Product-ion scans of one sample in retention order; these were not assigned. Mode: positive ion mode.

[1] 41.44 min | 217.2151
174.992:1.000

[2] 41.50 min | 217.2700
188.086:1.000

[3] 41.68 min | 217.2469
175.117:1.000

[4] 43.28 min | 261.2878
192.987:0.578, 233.236:1.000

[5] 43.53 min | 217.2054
157.334:1.000

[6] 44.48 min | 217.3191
176.021:1.000

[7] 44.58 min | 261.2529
202.210:1.000, 244.054:0.861

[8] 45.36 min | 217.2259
159.086:1.000

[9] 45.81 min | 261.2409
232.273:1.000

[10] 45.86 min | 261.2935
161.117:1.000, 190.354:0.021

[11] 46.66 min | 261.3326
86.242:1.000

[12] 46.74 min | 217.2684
199.211:1.000

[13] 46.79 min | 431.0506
159.026:0.075, 227.003:0.908, 294.987:0.151, 362.954:1.000

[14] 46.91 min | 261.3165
125.051:0.082, 174.211:0.152, 176.148:0.382, 187.148:0.485, 215.205:0.024, 217.148:0.502, 243.166:1.000

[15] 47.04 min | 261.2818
192.959:0.026, 197.117:0.580, 215.260:0.263, 225.210:0.192, 242.929:0.339, 243.236:1.000

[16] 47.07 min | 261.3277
124.017:0.038, 193.054:0.382, 203.148:0.548, 216.898:0.387, 218.268:0.050, 243.211:1.000

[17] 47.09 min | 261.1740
125.085:0.108, 199.210:0.139, 202.086:0.260, 215.179:0.080, 242.143:0.022, 243.134:1.000, 245.273:0.421

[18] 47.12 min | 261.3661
135.148:0.364, 173.028:0.215, 173.226:0.107, 192.992:0.319, 199.222:1.000, 201.023:0.377, 203.100:0.031, 215.086:0.461, 219.054:0.151, 243.125:0.866, 243.279:0.276

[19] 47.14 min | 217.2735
100.210:0.672, 176.044:1.000

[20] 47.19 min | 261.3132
124.961:0.187, 176.086:0.107, 192.992:0.280, 201.211:0.167, 215.163:1.000, 242.180:0.322, 243.101:0.890, 243.268:0.250

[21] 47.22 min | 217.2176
81.176:0.497, 157.023:1.000, 175.023:0.803

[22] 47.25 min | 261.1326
108.055:0.068, 129.081:0.023, 155.117:0.470, 170.992:0.183, 173.211:0.563, 189.018:0.023, 197.191:0.421, 201.154:0.455, 215.197:0.366, 219.079:0.035, 219.897:0.481, 242.240:0.040, 243.090:1.000

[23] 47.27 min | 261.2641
169.117:0.197, 171.189:0.057, 181.179:0.131, 197.171:0.177, 201.117:0.107, 203.241:0.038, 215.214:0.703, 225.086:0.328, 233.209:0.021, 243.178:1.000

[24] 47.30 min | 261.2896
194.086:0.077, 199.146:0.030, 200.991:0.128, 215.195:1.000, 243.191:0.553

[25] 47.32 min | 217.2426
172.211:0.115, 175.041:1.000, 176.085:0.248, 187.117:0.144, 193.054:0.210, 196.085:0.131

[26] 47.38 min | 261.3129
132.835:0.114, 147.117:0.155, 163.085:0.082, 197.214:0.730, 199.180:0.344, 201.211:0.286, 205.117:0.664, 215.111:1.000, 233.179:0.211, 238.085:0.203, 243.191:0.966, 244.179:0.246

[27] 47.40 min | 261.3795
123.117:0.536, 169.148:0.271, 185.211:0.260, 187.209:0.047, 197.146:0.036, 201.178:0.087, 203.055:0.213, 243.185:1.000

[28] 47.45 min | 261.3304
165.117:0.383, 173.116:0.129, 183.211:0.172, 187.179:0.545, 193.086:0.139, 199.086:0.078, 201.242:0.350, 203.148:0.590, 215.224:0.942, 218.179:0.588, 220.046:0.252, 243.141:1.000

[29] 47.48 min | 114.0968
102.736:1.000

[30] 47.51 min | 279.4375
149.105:0.351, 173.117:0.046, 187.117:0.049, 191.191:0.044, 194.096:0.277, 201.160:0.253, 205.172:0.061, 219.137:1.000, 219.259:0.101, 221.055:0.029, 223.085:0.027, 237.924:0.094, 261.218:0.122

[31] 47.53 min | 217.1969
174.198:0.025, 174.990:1.000, 176.040:0.125, 193.069:0.076, 198.210:0.058

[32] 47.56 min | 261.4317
173.189:0.221, 197.117:0.068, 199.245:0.293, 200.897:0.037, 201.123:0.077, 203.062:0.200, 205.242:0.064, 215.194:0.598, 217.148:0.077, 224.992:0.051, 233.101:0.060, 238.179:0.071, 243.161:1.000

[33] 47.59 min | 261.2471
171.086:0.169, 187.242:0.049, 191.211:0.067, 197.147:0.186, 199.210:0.020, 201.163:0.204, 203.223:0.117, 215.190:0.755, 220.053:0.236, 222.773:0.028, 225.150:0.064, 233.180:0.116, 243.133:1.000

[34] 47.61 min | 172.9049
132.075:0.523, 149.118:0.257, 155.113:1.000

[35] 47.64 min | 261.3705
163.148:0.048, 171.213:0.073, 187.203:0.068, 189.242:0.144, 197.239:0.128, 201.183:0.063, 203.102:0.089, 215.168:0.326, 218.242:0.030, 225.207:0.071, 233.179:0.027, 243.165:1.000

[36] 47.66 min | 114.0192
71.397:0.256, 72.332:0.246, 73.361:0.057, 102.679:1.000, 110.898:0.363

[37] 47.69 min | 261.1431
137.117:0.120, 156.055:0.041, 166.148:0.082, 171.055:0.082, 189.086:0.036, 199.231:0.156, 201.138:0.144, 203.086:0.061, 215.136:0.777, 218.989:0.027, 219.266:0.062, 219.991:0.039, 225.118:0.203, 238.054:0.022, 243.204:1.000

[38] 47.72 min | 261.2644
108.023:0.063, 153.117:0.177, 169.179:0.183, 187.242:0.067, 197.228:0.238, 199.131:0.108, 201.242:0.180, 203.086:0.161, 207.961:0.147, 215.139:0.955, 219.007:0.184, 219.230:0.061, 219.867:0.066, 225.043:0.123, 233.117:0.088, 236.242:0.151, 238.054:0.121, 243.162:1.000

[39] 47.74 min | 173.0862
131.064:0.390, 132.044:1.000, 149.940:0.305, 155.117:0.440

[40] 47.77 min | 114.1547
72.211:0.768, 101.663:1.000, 104.117:0.854, 108.586:0.090, 112.586:0.532

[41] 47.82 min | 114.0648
98.647:0.072, 99.148:0.116, 101.676:1.000, 102.303:0.170

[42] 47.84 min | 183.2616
114.052:0.047, 141.002:0.033, 142.104:1.000, 159.117:0.020, 160.034:0.360, 165.967:0.027

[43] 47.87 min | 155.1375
113.114:0.034, 114.098:1.000, 132.045:0.436, 155.141:0.063

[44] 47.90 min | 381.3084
145.190:0.100, 159.133:0.123, 163.189:0.141, 165.119:0.167, 169.176:0.214, 181.232:0.292, 187.184:0.322, 197.183:0.560, 201.156:0.289, 215.168:0.813, 225.141:0.640, 229.239:0.095, 233.230:0.100, 243.168:1.000, 261.193:0.755, 275.206:0.496, 339.989:0.123, 363.384:0.093

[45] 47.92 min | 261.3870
159.179:0.040, 187.242:0.244, 191.178:0.040, 197.085:0.076, 199.179:0.123, 201.207:0.225, 203.086:0.023, 205.148:0.232, 207.148:0.113, 215.185:1.000, 219.959:0.022, 225.148:0.172, 233.273:0.150, 243.154:0.691, 243.248:0.141

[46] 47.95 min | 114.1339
72.330:1.000, 86.228:0.281, 101.668:0.905, 102.625:0.751, 103.568:0.494

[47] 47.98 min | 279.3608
149.119:0.275, 173.179:0.021, 201.203:0.199, 204.858:0.032, 205.121:0.111, 217.085:0.022, 219.150:1.000, 220.179:0.042, 242.835:0.021, 255.963:0.028, 261.209:0.036

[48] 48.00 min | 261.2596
135.117:0.044, 161.147:0.038, 173.153:0.173, 183.179:0.070, 197.113:0.126, 199.123:0.169, 200.992:0.037, 203.230:0.154, 205.140:0.161, 215.178:0.682, 219.116:0.166, 225.179:0.083, 243.232:1.000

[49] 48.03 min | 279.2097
149.119:0.391, 201.096:0.101, 205.105:0.109, 219.118:1.000, 223.067:0.040, 233.117:0.031, 237.281:0.080, 250.992:0.027, 255.894:0.062, 261.194:0.075

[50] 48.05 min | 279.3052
149.138:0.593, 196.148:0.025, 197.242:0.029, 201.073:0.194, 201.243:0.031, 204.771:0.154, 205.144:0.288, 215.210:0.039, 219.117:1.000, 229.929:0.088, 243.304:0.026, 251.714:0.056, 261.199:0.145

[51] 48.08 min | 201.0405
116.116:0.021, 150.053:0.022, 159.070:0.266, 160.046:1.000, 177.023:0.020, 178.033:0.554

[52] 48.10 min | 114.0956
86.319:0.031, 102.180:0.902, 103.210:0.354, 103.868:0.530, 104.164:1.000, 111.556:0.361

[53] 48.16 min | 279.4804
149.117:0.583, 187.148:0.022, 197.211:0.026, 201.113:0.173, 205.109:0.261, 215.242:0.027, 219.132:1.000, 219.961:0.051, 223.139:0.094, 237.242:0.021, 237.961:0.021, 243.148:0.022, 254.898:0.024

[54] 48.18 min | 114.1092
102.077:1.000, 111.051:0.235, 112.117:0.177

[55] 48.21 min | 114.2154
55.304:0.221, 101.744:0.510, 102.201:0.686, 102.755:1.000, 104.180:0.253, 110.648:0.214, 111.117:0.424, 112.305:0.685

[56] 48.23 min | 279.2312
149.091:0.532, 187.117:0.024, 201.104:0.107, 205.101:0.177, 219.122:1.000, 233.173:0.149, 237.184:0.076, 243.305:0.044, 258.085:0.047

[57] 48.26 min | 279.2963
139.179:0.025, 145.148:0.027, 149.139:0.495, 165.117:0.040, 201.124:0.175, 205.142:0.108, 207.179:0.041, 215.148:0.070, 219.119:1.000, 233.184:0.104, 243.209:0.085, 255.742:0.030

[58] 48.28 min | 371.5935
147.140:1.000, 159.008:0.080, 159.174:0.023, 185.211:0.034, 221.023:0.123, 226.148:0.068, 229.242:0.033, 236.992:0.028, 240.806:0.053, 241.240:0.431, 259.246:0.639, 283.867:0.063, 302.924:0.172, 330.897:0.023, 347.929:0.038, 354.274:0.062, 355.188:0.159

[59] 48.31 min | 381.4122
169.111:0.310, 171.110:0.109, 181.174:0.568, 187.232:0.545, 197.157:0.394, 199.237:0.366, 201.204:0.227, 215.174:0.599, 225.165:0.590, 243.153:1.000, 247.193:0.283, 257.185:0.213, 261.180:0.919, 275.213:0.324, 293.220:0.299, 331.228:0.136, 334.961:0.100, 363.414:0.149

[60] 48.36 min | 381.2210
149.197:0.116, 154.192:0.079, 161.131:0.176, 169.139:0.155, 173.206:0.238, 181.176:0.248, 197.122:0.214, 199.150:0.126, 201.226:0.102, 215.170:0.511, 225.159:0.172, 233.166:0.165, 236.996:0.084, 243.135:0.904, 261.202:1.000, 275.169:0.306, 279.016:0.111, 293.155:0.185

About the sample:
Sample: run type: blank; method: positive mode, ion trap
Project: C.lacinia e T. diversifolia
Accession: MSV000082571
